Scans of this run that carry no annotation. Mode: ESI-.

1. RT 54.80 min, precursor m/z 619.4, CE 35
<pre>
352.8 | 29
482.5 | 19
534.9 | 37
549.6 | 55
551.5 | 61
558.3 | 22
571.8 | 35
572.7 | 100
573.8 | 87
574.8 | 33
</pre>

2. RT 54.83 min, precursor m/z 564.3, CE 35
<pre>
504.2 | 100
505.2 | 23
</pre>

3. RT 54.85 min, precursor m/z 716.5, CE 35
<pre>
255.2 | 32
281.2 | 100
282.2 | 10
452.3 | 9
537.1 | 9
649.4 | 8
670.6 | 14
671.2 | 21
671.9 | 6
673.2 | 9
</pre>

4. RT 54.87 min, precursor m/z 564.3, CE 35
<pre>
504.2 | 100
505.2 | 23
</pre>

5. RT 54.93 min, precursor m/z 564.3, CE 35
<pre>
504.1 | 100
505.2 | 21
</pre>

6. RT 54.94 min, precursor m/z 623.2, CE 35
<pre>
432.1 | 31
433.1 | 8
460.1 | 27
461.3 | 8
471.0 | 24
503.2 | 18
551.2 | 29
552.3 | 10
591.1 | 100
592.2 | 37
</pre>

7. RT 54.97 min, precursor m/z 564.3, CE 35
<pre>
504.2 | 100
505.2 | 22
</pre>

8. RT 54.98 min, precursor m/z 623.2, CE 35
<pre>
428.2 | 10
432.1 | 36
442.1 | 10
460.1 | 22
471.1 | 22
503.2 | 16
551.1 | 31
552.3 | 14
591.1 | 100
592.2 | 31
</pre>

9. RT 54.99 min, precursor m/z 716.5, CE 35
<pre>
255.2 | 29
281.2 | 100
282.3 | 19
283.2 | 19
452.2 | 20
537.1 | 71
649.2 | 20
671.0 | 48
672.0 | 23
673.0 | 11
</pre>

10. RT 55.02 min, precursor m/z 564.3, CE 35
<pre>
504.2 | 100
505.2 | 24
</pre>

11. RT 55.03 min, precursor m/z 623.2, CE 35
<pre>
428.1 | 9
432.1 | 31
442.2 | 11
460.1 | 21
471.2 | 18
503.1 | 14
551.2 | 26
552.3 | 10
591.1 | 100
592.2 | 34
</pre>

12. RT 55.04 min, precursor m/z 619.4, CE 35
<pre>
373.2 | 25
457.3 | 100
458.4 | 26
483.9 | 34
549.7 | 14
550.8 | 46
552.1 | 36
572.9 | 15
573.7 | 62
575.6 | 15
</pre>

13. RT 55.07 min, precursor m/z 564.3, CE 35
<pre>
504.1 | 100
505.2 | 21
</pre>

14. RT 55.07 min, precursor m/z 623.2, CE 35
<pre>
428.2 | 11
432.1 | 33
442.1 | 12
460.1 | 26
471.1 | 19
503.3 | 11
551.2 | 27
552.2 | 13
591.2 | 100
592.2 | 38
</pre>

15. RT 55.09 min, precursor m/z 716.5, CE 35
<pre>
255.3 | 24
271.2 | 9
281.3 | 69
282.5 | 15
283.2 | 46
537.0 | 100
538.0 | 9
649.2 | 10
671.0 | 32
672.1 | 10
</pre>

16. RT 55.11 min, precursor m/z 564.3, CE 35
<pre>
504.2 | 100
505.2 | 22
</pre>

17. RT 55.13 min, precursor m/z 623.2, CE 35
<pre>
428.2 | 11
432.2 | 37
460.3 | 27
471.1 | 21
503.2 | 19
515.0 | 10
551.2 | 35
552.3 | 11
591.2 | 100
592.2 | 40
</pre>

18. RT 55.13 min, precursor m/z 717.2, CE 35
<pre>
255.1 | 15
271.0 | 11
281.1 | 89
282.8 | 59
284.1 | 10
537.0 | 100
538.0 | 30
649.1 | 12
671.0 | 23
672.0 | 20
</pre>

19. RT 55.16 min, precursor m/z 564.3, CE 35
<pre>
504.2 | 100
505.2 | 25
</pre>

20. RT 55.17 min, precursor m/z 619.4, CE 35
<pre>
457.4 | 22
484.0 | 29
549.0 | 25
552.9 | 31
571.8 | 63
572.7 | 25
573.7 | 100
583.3 | 15
586.4 | 26
591.4 | 15
</pre>

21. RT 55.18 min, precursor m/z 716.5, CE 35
<pre>
255.2 | 37
271.0 | 13
281.2 | 100
282.4 | 16
283.1 | 43
452.4 | 16
537.0 | 97
649.1 | 16
670.9 | 49
672.1 | 17
</pre>

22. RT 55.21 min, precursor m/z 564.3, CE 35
<pre>
504.2 | 100
505.3 | 22
</pre>

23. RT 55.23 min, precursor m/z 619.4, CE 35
<pre>
464.6 | 22
483.8 | 35
528.0 | 21
544.9 | 24
549.5 | 38
550.5 | 52
551.7 | 96
571.7 | 21
572.4 | 23
573.5 | 100
</pre>

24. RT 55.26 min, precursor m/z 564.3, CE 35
<pre>
504.2 | 100
505.2 | 24
</pre>

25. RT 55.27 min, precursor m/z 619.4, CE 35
<pre>
354.1 | 13
456.8 | 13
483.9 | 21
549.8 | 15
551.7 | 32
571.8 | 32
573.2 | 14
573.9 | 100
587.0 | 20
601.4 | 39
</pre>

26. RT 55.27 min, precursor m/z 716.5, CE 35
<pre>
255.3 | 23
281.3 | 100
282.3 | 18
283.3 | 9
452.3 | 10
537.0 | 29
649.3 | 12
656.9 | 8
670.9 | 44
672.0 | 16
</pre>

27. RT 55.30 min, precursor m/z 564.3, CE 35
<pre>
504.2 | 100
505.2 | 22
</pre>

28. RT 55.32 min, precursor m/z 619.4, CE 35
<pre>
452.5 | 37
457.1 | 30
464.2 | 25
484.9 | 24
506.0 | 26
535.0 | 32
550.7 | 60
551.7 | 61
572.3 | 54
574.6 | 100
</pre>

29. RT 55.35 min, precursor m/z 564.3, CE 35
<pre>
504.2 | 100
505.2 | 22
</pre>

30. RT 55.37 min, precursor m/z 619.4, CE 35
<pre>
377.3 | 17
483.7 | 27
523.2 | 17
534.4 | 16
550.4 | 14
551.8 | 40
573.5 | 100
574.6 | 23
600.6 | 20
609.1 | 12
</pre>

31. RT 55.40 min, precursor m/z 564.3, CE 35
<pre>
504.2 | 100
505.3 | 24
</pre>

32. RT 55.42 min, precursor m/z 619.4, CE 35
<pre>
392.0 | 16
522.7 | 14
531.5 | 23
549.6 | 46
550.9 | 15
551.8 | 26
552.6 | 14
572.9 | 47
573.9 | 100
576.1 | 14
</pre>

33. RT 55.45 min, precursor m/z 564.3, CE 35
<pre>
504.2 | 100
505.2 | 24
</pre>

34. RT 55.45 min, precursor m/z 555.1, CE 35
<pre>
163.0 | 5
271.0 | 54
283.0 | 100
284.1 | 11
504.2 | 11
</pre>

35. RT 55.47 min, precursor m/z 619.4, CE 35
<pre>
464.8 | 19
482.6 | 36
484.0 | 17
530.9 | 17
550.7 | 31
551.9 | 83
552.8 | 17
573.0 | 26
573.8 | 100
599.6 | 38
</pre>

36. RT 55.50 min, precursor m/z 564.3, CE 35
<pre>
504.2 | 100
505.2 | 23
</pre>

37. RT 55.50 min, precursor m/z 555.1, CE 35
<pre>
162.9 | 6
271.1 | 57
272.0 | 8
283.0 | 100
284.0 | 15
409.1 | 5
504.3 | 13
505.2 | 4
</pre>

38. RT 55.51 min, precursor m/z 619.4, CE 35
<pre>
329.3 | 18
482.5 | 18
483.5 | 29
550.5 | 51
551.9 | 37
571.9 | 22
573.2 | 23
573.8 | 100
583.8 | 19
600.0 | 22
</pre>

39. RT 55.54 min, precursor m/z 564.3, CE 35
<pre>
504.2 | 100
505.3 | 24
</pre>

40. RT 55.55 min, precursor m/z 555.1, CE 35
<pre>
163.0 | 6
271.0 | 54
272.0 | 9
283.0 | 100
284.1 | 11
504.2 | 10
</pre>

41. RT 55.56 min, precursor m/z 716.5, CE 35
<pre>
255.2 | 21
256.2 | 8
280.5 | 7
281.3 | 100
282.3 | 14
452.3 | 15
649.1 | 18
671.0 | 38
672.1 | 19
</pre>

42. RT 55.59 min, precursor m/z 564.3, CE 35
<pre>
504.2 | 100
505.3 | 24
</pre>

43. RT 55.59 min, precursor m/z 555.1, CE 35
<pre>
163.0 | 5
271.0 | 43
271.8 | 8
282.9 | 100
283.9 | 13
409.1 | 4
504.2 | 9
</pre>

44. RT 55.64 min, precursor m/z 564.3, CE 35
<pre>
504.2 | 100
505.2 | 26
</pre>

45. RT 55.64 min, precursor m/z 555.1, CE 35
<pre>
271.0 | 52
272.0 | 8
283.0 | 100
283.9 | 19
504.2 | 14
</pre>

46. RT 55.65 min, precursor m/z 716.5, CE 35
<pre>
255.3 | 34
256.2 | 6
281.2 | 100
282.2 | 14
452.3 | 21
453.1 | 6
649.2 | 14
671.1 | 29
672.2 | 23
673.1 | 6
</pre>

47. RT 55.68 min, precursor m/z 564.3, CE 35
<pre>
504.2 | 100
505.2 | 23
</pre>

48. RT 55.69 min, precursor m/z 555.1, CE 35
<pre>
162.9 | 6
271.1 | 51
272.0 | 6
283.0 | 100
284.1 | 10
409.0 | 5
504.2 | 5
</pre>

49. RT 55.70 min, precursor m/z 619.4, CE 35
<pre>
482.9 | 29
483.7 | 51
550.2 | 18
550.8 | 30
551.8 | 23
552.6 | 24
570.3 | 17
573.0 | 19
573.8 | 100
600.3 | 19
</pre>

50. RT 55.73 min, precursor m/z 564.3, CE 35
<pre>
504.2 | 100
505.2 | 22
</pre>

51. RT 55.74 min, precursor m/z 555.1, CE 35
<pre>
163.0 | 5
271.0 | 52
272.0 | 9
282.9 | 100
283.9 | 18
504.3 | 11
</pre>

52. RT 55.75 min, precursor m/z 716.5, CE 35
<pre>
255.3 | 48
281.2 | 100
282.3 | 17
452.2 | 11
649.2 | 21
657.6 | 8
669.0 | 8
670.1 | 11
671.0 | 44
671.9 | 12
</pre>

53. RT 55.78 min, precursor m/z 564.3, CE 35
<pre>
504.2 | 100
505.2 | 20
</pre>

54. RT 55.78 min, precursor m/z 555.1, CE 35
<pre>
163.0 | 11
271.0 | 51
272.1 | 7
282.9 | 100
284.0 | 10
409.2 | 4
486.7 | 4
504.2 | 16
505.2 | 5
507.8 | 4
</pre>

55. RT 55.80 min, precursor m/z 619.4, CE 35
<pre>
328.0 | 25
484.0 | 23
549.6 | 47
550.6 | 27
551.9 | 26
561.0 | 21
571.9 | 33
573.8 | 100
575.7 | 24
600.0 | 28
</pre>

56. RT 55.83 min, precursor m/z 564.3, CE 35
<pre>
504.2 | 100
505.3 | 22
</pre>

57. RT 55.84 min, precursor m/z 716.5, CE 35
<pre>
255.2 | 31
256.3 | 7
281.3 | 100
282.3 | 12
452.3 | 16
648.7 | 9
649.3 | 15
671.1 | 34
672.1 | 7
698.7 | 7
</pre>

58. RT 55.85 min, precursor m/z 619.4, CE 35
<pre>
249.9 | 17
484.6 | 20
526.7 | 14
550.7 | 15
551.7 | 71
571.9 | 13
572.7 | 55
573.7 | 100
579.2 | 18
600.7 | 20
</pre>

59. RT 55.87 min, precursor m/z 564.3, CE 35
<pre>
504.2 | 100
505.2 | 24
</pre>

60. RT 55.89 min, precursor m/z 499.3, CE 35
<pre>
291.1 | 100
292.1 | 13
333.1 | 14
363.3 | 5
392.8 | 4
452.9 | 74
454.0 | 10
</pre>

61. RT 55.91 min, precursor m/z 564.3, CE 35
<pre>
504.2 | 100
505.3 | 22
</pre>

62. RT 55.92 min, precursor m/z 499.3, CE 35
<pre>
291.1 | 100
292.2 | 21
333.1 | 17
334.2 | 5
363.0 | 5
415.9 | 4
452.9 | 80
453.9 | 17
</pre>

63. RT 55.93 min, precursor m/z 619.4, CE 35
<pre>
352.9 | 13
480.8 | 11
521.4 | 14
550.8 | 15
551.7 | 68
560.0 | 19
573.0 | 33
573.8 | 100
575.4 | 15
579.0 | 12
</pre>

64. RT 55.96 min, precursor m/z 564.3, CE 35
<pre>
504.1 | 100
505.2 | 22
</pre>

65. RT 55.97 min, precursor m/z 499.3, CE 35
<pre>
291.1 | 100
292.0 | 20
333.1 | 14
393.2 | 4
443.0 | 4
452.3 | 6
452.9 | 80
454.0 | 15
</pre>

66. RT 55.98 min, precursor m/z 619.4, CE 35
<pre>
319.2 | 18
482.5 | 22
483.8 | 22
534.5 | 14
550.8 | 38
551.6 | 36
552.6 | 47
572.9 | 62
573.9 | 100
600.6 | 18
</pre>

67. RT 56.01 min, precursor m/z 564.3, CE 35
<pre>
504.2 | 100
505.2 | 25
</pre>

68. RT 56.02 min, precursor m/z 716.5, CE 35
<pre>
255.3 | 34
281.2 | 100
282.2 | 16
452.3 | 11
478.1 | 6
649.1 | 21
669.0 | 7
669.7 | 5
671.0 | 39
672.1 | 10
</pre>

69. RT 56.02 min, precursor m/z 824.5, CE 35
<pre>
764.3 | 100
765.3 | 33
</pre>

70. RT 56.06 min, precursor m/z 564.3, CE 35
<pre>
504.1 | 100
505.2 | 25
</pre>

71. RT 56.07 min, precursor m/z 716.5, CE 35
<pre>
255.2 | 35
281.2 | 100
282.1 | 16
452.2 | 19
649.3 | 13
669.9 | 7
671.1 | 36
672.2 | 5
</pre>

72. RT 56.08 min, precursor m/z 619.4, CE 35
<pre>
482.6 | 18
484.0 | 21
549.5 | 20
550.6 | 39
552.0 | 21
571.8 | 19
573.1 | 20
573.9 | 100
575.0 | 15
601.0 | 14
</pre>

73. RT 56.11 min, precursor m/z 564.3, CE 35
<pre>
504.2 | 100
505.3 | 22
</pre>

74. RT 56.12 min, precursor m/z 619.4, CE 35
<pre>
350.4 | 61
482.5 | 69
484.1 | 36
550.5 | 42
551.7 | 57
559.4 | 40
571.7 | 66
573.0 | 64
573.9 | 100
600.8 | 46
</pre>

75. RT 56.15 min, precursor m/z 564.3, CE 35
<pre>
504.2 | 100
505.2 | 23
</pre>

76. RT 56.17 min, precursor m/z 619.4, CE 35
<pre>
347.0 | 36
482.8 | 45
483.7 | 52
533.9 | 40
544.6 | 30
551.7 | 76
552.6 | 36
572.6 | 59
573.7 | 100
602.6 | 36
</pre>

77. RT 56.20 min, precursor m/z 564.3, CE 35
<pre>
504.2 | 100
505.3 | 23
</pre>

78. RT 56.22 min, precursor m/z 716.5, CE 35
<pre>
255.2 | 23
256.2 | 6
281.2 | 100
282.2 | 11
452.3 | 24
649.1 | 17
656.5 | 5
670.5 | 6
671.1 | 30
672.1 | 9
</pre>

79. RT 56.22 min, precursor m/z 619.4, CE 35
<pre>
350.4 | 19
513.6 | 34
549.6 | 22
550.7 | 24
560.7 | 26
571.2 | 21
573.0 | 54
573.7 | 100
574.5 | 72
583.9 | 19
</pre>

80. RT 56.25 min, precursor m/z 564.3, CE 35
<pre>
504.2 | 100
505.2 | 25
</pre>

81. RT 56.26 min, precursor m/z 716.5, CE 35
<pre>
255.2 | 30
281.2 | 100
282.3 | 17
452.2 | 19
649.1 | 14
669.0 | 6
670.1 | 6
671.1 | 33
672.2 | 10
673.0 | 8
</pre>

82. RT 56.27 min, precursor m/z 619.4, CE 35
<pre>
354.9 | 22
437.7 | 14
483.7 | 41
532.7 | 15
549.9 | 35
553.5 | 15
572.2 | 48
573.6 | 100
586.3 | 17
601.2 | 22
</pre>

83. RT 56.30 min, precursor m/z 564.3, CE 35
<pre>
504.2 | 100
505.2 | 22
</pre>

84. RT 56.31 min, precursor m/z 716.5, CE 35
<pre>
255.3 | 32
281.2 | 100
282.1 | 12
452.1 | 14
648.7 | 6
649.3 | 11
669.0 | 6
670.9 | 31
672.1 | 15
673.4 | 5
</pre>

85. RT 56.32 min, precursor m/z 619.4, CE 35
<pre>
483.7 | 21
484.8 | 20
529.6 | 19
549.8 | 23
550.5 | 19
551.7 | 19
552.9 | 32
571.8 | 22
573.3 | 100
574.1 | 29
</pre>

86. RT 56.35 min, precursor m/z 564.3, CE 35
<pre>
504.2 | 100
505.3 | 26
</pre>

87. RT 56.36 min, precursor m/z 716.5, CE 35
<pre>
255.3 | 29
256.2 | 5
281.2 | 100
282.3 | 12
452.5 | 15
478.2 | 4
649.3 | 18
670.9 | 44
672.1 | 9
672.9 | 6
</pre>

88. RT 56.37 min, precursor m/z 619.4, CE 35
<pre>
278.8 | 13
430.8 | 19
482.7 | 30
483.9 | 13
487.0 | 14
550.7 | 47
552.0 | 49
571.8 | 29
572.6 | 24
573.7 | 100
</pre>

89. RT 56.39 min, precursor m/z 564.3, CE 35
<pre>
504.2 | 100
505.2 | 25
</pre>

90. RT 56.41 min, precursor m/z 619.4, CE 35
<pre>
433.1 | 52
482.9 | 58
483.8 | 95
550.6 | 64
551.7 | 96
571.9 | 100
573.3 | 100
574.1 | 75
574.8 | 59
583.1 | 72
</pre>

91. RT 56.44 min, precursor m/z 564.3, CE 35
<pre>
504.1 | 100
505.1 | 27
</pre>

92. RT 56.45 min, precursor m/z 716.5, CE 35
<pre>
255.2 | 52
256.2 | 5
281.2 | 100
282.2 | 9
452.2 | 12
649.3 | 14
669.9 | 8
671.1 | 34
672.1 | 20
673.3 | 9
</pre>

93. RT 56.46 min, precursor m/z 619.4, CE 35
<pre>
255.1 | 23
347.0 | 39
348.2 | 31
349.8 | 47
437.9 | 26
483.9 | 46
550.8 | 44
551.9 | 56
572.0 | 26
573.7 | 100
</pre>

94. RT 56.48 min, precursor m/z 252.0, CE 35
<pre>
132.0 | 20
195.1 | 12
196.0 | 8
208.0 | 77
209.1 | 15
223.0 | 100
224.0 | 72
225.1 | 9
252.0 | 33
</pre>

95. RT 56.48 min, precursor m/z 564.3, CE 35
<pre>
504.2 | 100
505.1 | 27
</pre>

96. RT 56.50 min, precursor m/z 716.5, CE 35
<pre>
255.2 | 37
256.3 | 5
281.2 | 100
282.2 | 13
452.3 | 11
649.4 | 13
658.8 | 5
671.0 | 33
672.0 | 8
673.0 | 9
</pre>

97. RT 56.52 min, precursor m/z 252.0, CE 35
<pre>
132.0 | 18
195.1 | 11
196.0 | 10
208.0 | 80
209.1 | 8
223.0 | 100
224.0 | 68
225.0 | 6
251.9 | 33
</pre>

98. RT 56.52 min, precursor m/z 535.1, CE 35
<pre>
267.0 | 100
</pre>

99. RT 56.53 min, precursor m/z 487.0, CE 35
<pre>
160.9 | 18
219.0 | 100
267.0 | 82
418.8 | 6
</pre>

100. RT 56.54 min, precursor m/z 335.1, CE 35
<pre>
267.0 | 100
268.0 | 17
</pre>

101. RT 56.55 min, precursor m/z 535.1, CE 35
<pre>
267.0 | 100
</pre>

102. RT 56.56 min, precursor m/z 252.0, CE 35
<pre>
132.0 | 16
195.0 | 16
196.0 | 7
208.1 | 68
209.1 | 11
222.9 | 100
224.0 | 66
225.1 | 7
252.0 | 33
</pre>

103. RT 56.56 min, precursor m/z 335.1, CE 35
<pre>
267.0 | 100
268.0 | 17
</pre>

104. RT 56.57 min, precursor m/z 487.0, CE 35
<pre>
160.9 | 20
218.9 | 100
267.0 | 88
</pre>

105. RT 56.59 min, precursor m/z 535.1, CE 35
<pre>
267.0 | 100
</pre>

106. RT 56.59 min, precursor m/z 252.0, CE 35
<pre>
132.0 | 18
195.0 | 11
196.1 | 11
207.9 | 69
209.0 | 10
223.0 | 100
224.0 | 69
225.1 | 10
252.0 | 28
</pre>

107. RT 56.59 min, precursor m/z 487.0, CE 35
<pre>
161.0 | 17
218.9 | 100
267.0 | 96
</pre>

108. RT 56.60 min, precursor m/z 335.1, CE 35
<pre>
267.1 | 100
268.1 | 13
</pre>

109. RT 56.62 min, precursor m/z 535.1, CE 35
<pre>
267.0 | 100
</pre>

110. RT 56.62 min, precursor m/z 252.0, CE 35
<pre>
132.0 | 18
195.1 | 8
196.0 | 6
208.0 | 70
209.0 | 10
222.9 | 100
224.0 | 73
225.1 | 8
252.0 | 23
</pre>

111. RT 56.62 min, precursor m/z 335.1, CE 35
<pre>
267.0 | 100
268.0 | 17
</pre>

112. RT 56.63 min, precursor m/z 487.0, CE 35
<pre>
160.9 | 21
218.9 | 100
267.0 | 94
</pre>

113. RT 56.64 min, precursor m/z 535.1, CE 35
<pre>
267.0 | 100
</pre>

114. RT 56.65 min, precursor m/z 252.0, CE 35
<pre>
132.0 | 22
195.1 | 13
196.1 | 9
208.0 | 79
209.1 | 12
223.0 | 100
224.0 | 70
225.1 | 10
252.0 | 38
</pre>

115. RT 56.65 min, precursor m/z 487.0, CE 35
<pre>
160.9 | 18
218.8 | 100
267.0 | 91
</pre>

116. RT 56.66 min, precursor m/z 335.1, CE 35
<pre>
267.0 | 100
268.0 | 18
</pre>

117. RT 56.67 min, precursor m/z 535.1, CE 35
<pre>
267.0 | 100
</pre>

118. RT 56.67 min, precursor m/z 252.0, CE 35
<pre>
132.1 | 16
195.1 | 12
196.2 | 6
208.0 | 75
209.1 | 9
223.0 | 100
224.0 | 72
225.1 | 11
252.0 | 32
</pre>
